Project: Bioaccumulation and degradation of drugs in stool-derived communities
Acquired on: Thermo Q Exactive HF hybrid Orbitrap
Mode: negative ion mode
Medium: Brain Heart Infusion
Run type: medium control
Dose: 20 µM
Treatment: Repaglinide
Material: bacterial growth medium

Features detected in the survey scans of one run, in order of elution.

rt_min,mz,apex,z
0.43,135.970,7.0e5,-
0.43,217.018,6.9e5,-
0.43,224.935,6.9e5,-
0.43,291.200,6.7e5,-
0.43,201.022,6.4e5,-
0.43,172.991,6.2e5,-
0.43,235.926,6.0e5,-
0.43,305.216,5.3e5,-
0.43,128.996,4.2e5,-
0.43,266.964,4.0e5,-
0.43,230.013,3.4e5,-
0.43,329.234,3.3e5,-
0.43,311.169,3.2e5,-
0.43,299.919,3.0e5,-
0.43,239.997,2.9e5,-
0.43,188.071,2.8e5,-
0.43,188.002,2.8e5,-
0.43,144.943,2.7e5,-
0.43,258.916,2.7e5,-
0.43,212.002,2.7e5,-
0.43,309.044,2.3e5,-
0.43,319.231,2.2e5,-
0.43,96.959,1.9e5,-
0.43,175.002,1.9e5,-
0.43,325.185,1.7e5,-
0.43,313.032,1.4e5,-
0.43,268.130,1.4e5,-
0.43,247.120,1.3e5,-
0.43,176.071,1.3e5,-
0.44,579.221,5.1e5,-
0.44,252.948,2.6e5,-
0.44,386.841,2.3e5,-
0.44,189.931,1.8e5,-
0.44,165.066,1.7e5,-
0.45,187.861,1.1e6,-
0.45,213.070,8.4e5,-
0.45,128.948,7.9e5,-
0.45,189.858,7.5e5,-
0.45,180.899,4.1e5,-
0.45,173.926,3.7e5,-
0.45,136.909,2.3e5,-
0.45,99.925,2.1e5,-
0.45,139.006,1.9e5,-
0.45,119.975,1.9e5,-
0.45,101.933,1.6e5,-
0.45,141.867,1.4e5,-
0.45,100.933,1.5e6,-
0.45,94.994,1.1e6,-
0.45,130.943,1.1e6,-
0.45,257.819,8.0e5,-
0.45,255.822,7.9e5,-
0.45,164.836,6.2e5,-
0.45,242.013,5.5e5,-
0.45,151.051,2.8e5,-
0.45,197.808,2.8e5,-
0.45,129.019,2.7e5,-
0.45,259.816,2.4e5,-
0.45,195.811,2.1e5,-
0.45,170.870,2.1e5,-
0.45,248.922,1.8e5,-
0.45,128.958,1.7e5,-
0.45,221.903,1.6e5,-
0.45,292.108,1.5e5,-
0.45,315.834,1.4e5,-
0.45,277.062,1.3e5,-
0.45,437.291,1.3e5,-
0.46,116.928,1.3e6,-
0.46,166.087,3.3e5,-
0.46,146.965,2.6e5,-
0.46,159.011,1.6e5,-
0.46,204.028,1.4e5,-
0.47,214.087,1.1e6,1
0.47,84.950,9.5e5,-
0.47,222.113,4.2e5,-
0.47,140.985,3.0e5,-
0.47,198.150,2.6e5,-
0.47,240.911,2.1e5,-
0.47,102.956,1.9e5,-
0.47,210.113,1.7e5,-
0.47,377.086,1.5e5,-
0.47,119.946,1.4e5,-
0.47,217.029,1.4e5,-
0.47,117.928,1.3e5,-
0.47,231.089,1.4e6,1
0.47,208.098,1.1e6,-
0.47,184.134,8.9e5,-
0.47,89.024,8.8e5,-
0.47,215.033,4.2e5,-
0.47,421.187,3.7e5,1
0.47,198.059,3.2e5,-
0.47,256.192,3.0e5,-
0.47,154.050,2.6e5,-
0.47,359.088,1.4e5,-
0.47,411.158,1.4e5,-
0.47,240.124,1.4e5,-
0.48,159.102,1.1e6,1
0.48,138.055,1.1e6,-
0.48,228.160,1.0e6,1
0.48,173.081,9.8e5,-
0.48,313.177,9.3e5,1
0.48,172.080,8.3e5,-
0.48,276.124,7.2e5,-
0.48,189.040,5.2e5,-
0.48,194.082,3.9e5,-
0.48,170.118,3.8e5,-
0.48,158.064,2.8e5,-
0.48,171.066,2.2e5,-
0.48,274.109,1.7e5,-
0.48,233.043,1.7e5,-
0.49,226.108,8.8e5,1
0.49,115.039,6.3e5,-
0.49,260.097,6.2e5,-
0.49,112.040,4.0e5,-
0.49,258.051,3.4e5,-
0.49,262.109,3.3e5,-
0.49,206.064,2.9e5,-
0.49,256.098,2.7e5,-
0.49,255.087,2.2e5,-
0.49,157.086,2.2e5,-
0.49,325.176,2.1e5,-
0.49,285.071,1.9e5,-
0.49,353.101,1.9e5,-
0.49,352.224,1.5e5,-
0.49,141.055,1.4e5,-
0.49,214.145,1.2e6,-
0.49,268.080,9.9e5,-
0.49,401.193,6.8e5,1
0.49,128.107,4.1e5,-
0.49,500.262,2.8e5,-
0.49,186.040,1.9e5,-
0.49,380.157,1.8e5,-
0.49,169.050,1.8e5,-
0.49,456.229,1.7e5,-
0.49,336.068,1.6e5,-
0.49,182.101,1.5e5,-
0.50,341.021,5.8e5,1
0.50,98.024,5.7e5,-
0.50,283.076,4.4e5,-
0.50,248.093,3.5e5,-
0.50,300.018,3.5e5,-
0.50,182.118,3.0e5,-
0.50,248.129,2.6e5,-
0.50,423.175,2.4e5,-
0.50,242.082,2.3e5,-
0.50,327.963,2.0e5,-
0.50,332.136,2.0e5,-
0.50,137.035,1.7e5,-
0.50,125.060,1.7e5,-
0.50,291.105,1.7e5,-
0.50,335.138,1.6e5,-
0.50,347.162,1.5e5,-
0.50,369.167,1.4e5,-
0.50,251.140,1.4e5,-
0.50,413.155,1.3e5,-
0.51,239.140,1.2e6,1
0.51,162.055,9.1e5,1
0.51,401.230,8.5e5,-
0.51,190.087,8.2e5,-
0.51,262.145,7.6e5,1
0.51,145.086,5.7e5,-
0.51,212.093,5.6e5,-
0.51,325.966,3.4e5,-
0.51,130.032,3.3e5,-
0.51,269.114,3.0e5,-
0.51,387.178,2.5e5,-
0.51,239.997,2.5e5,-
0.51,269.060,2.4e5,-
0.51,168.102,2.3e5,-
0.51,236.106,2.2e5,-
0.51,268.117,2.0e5,-
0.51,435.214,1.9e5,-
0.51,250.120,1.6e5,-
0.51,201.090,1.6e5,-
0.51,226.054,1.3e5,-
0.52,98.024,1.4e6,-
0.52,172.061,1.0e6,-
0.52,244.098,4.8e5,1
0.52,153.022,4.4e5,-
0.52,314.123,2.4e5,-
0.52,387.214,2.4e5,-
0.52,201.113,2.0e5,-
0.52,341.136,1.7e5,-
0.52,211.134,1.5e5,-
0.52,184.061,1.3e5,-
0.52,343.049,1.0e6,1
0.52,197.045,6.4e5,-
0.52,157.050,5.4e5,-
0.52,113.024,5.1e5,-
0.52,194.997,3.0e5,-
0.52,370.068,2.8e5,-
0.52,231.160,2.4e5,-
0.52,119.975,1.9e5,-
0.52,237.124,1.8e5,-
0.52,256.119,1.7e5,-
0.52,272.114,1.5e5,-
0.52,331.133,1.4e5,-
0.52,333.146,1.4e5,-
0.53,139.003,1.2e6,-
0.53,128.948,8.8e5,-
0.53,354.240,8.5e5,1
